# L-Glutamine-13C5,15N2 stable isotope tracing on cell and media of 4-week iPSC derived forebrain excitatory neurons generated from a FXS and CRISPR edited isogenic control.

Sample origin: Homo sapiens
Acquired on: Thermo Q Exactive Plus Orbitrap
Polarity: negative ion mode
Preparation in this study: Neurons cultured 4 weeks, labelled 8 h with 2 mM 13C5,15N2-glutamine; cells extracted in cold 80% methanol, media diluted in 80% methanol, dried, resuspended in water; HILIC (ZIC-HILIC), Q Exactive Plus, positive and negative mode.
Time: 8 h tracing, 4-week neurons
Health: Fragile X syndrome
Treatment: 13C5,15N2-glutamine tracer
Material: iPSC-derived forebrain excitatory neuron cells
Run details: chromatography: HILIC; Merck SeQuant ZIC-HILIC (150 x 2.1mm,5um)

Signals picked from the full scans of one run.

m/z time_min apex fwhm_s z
202.073 1.92 1.3e6 17 -
108.055 1.92 1.2e6 19 -
213.089 1.92 1.1e6 19 1
160.051 1.92 1.1e6 19 -
119.024 1.92 1.0e6 19 -
210.078 1.92 1.0e6 17 1
185.083 1.92 1.0e6 19 -
353.049 2.05 1.1e6 10 1
365.118 2.10 9.3e6 8 1
287.140 2.10 1.3e6 8 1
468.129 2.12 4.0e6 9 1
133.051 2.16 2.8e6 17 -
95.024 2.16 1.2e6 16 -
157.122 2.19 1.8e6 13 1
192.048 2.21 3.6e7 10 1
289.102 2.21 7.4e6 7 1
333.092 2.22 2.2e7 7 1
667.191 2.22 1.3e6 7 1
106.040 2.26 4.1e7 6 -
91.029 2.26 5.5e6 10 -
134.035 2.26 3.5e6 17 -
130.040 2.26 3.4e6 10 -
121.051 2.26 3.1e6 16 -
123.055 2.26 2.4e6 10 -
129.055 2.47 2.8e7 9 1
285.092 2.48 1.0e7 6 2
571.191 2.48 6.7e6 6 1
493.213 2.48 2.3e6 6 1
526.166 2.48 2.0e6 5 1
513.155 2.50 2.3e7 17 1
106.040 2.52 1.9e7 7 -
105.045 2.55 2.0e6 9 -
121.051 2.55 1.9e6 9 -
135.044 2.57 1.5e6 22 -
192.066 2.67 1.1e6 29 -
136.051 2.69 3.0e6 13 1
106.040 2.71 3.5e7 7 -
82.028 2.71 3.7e6 11 -
122.035 2.71 2.9e6 11 1
163.062 2.71 2.3e6 11 1
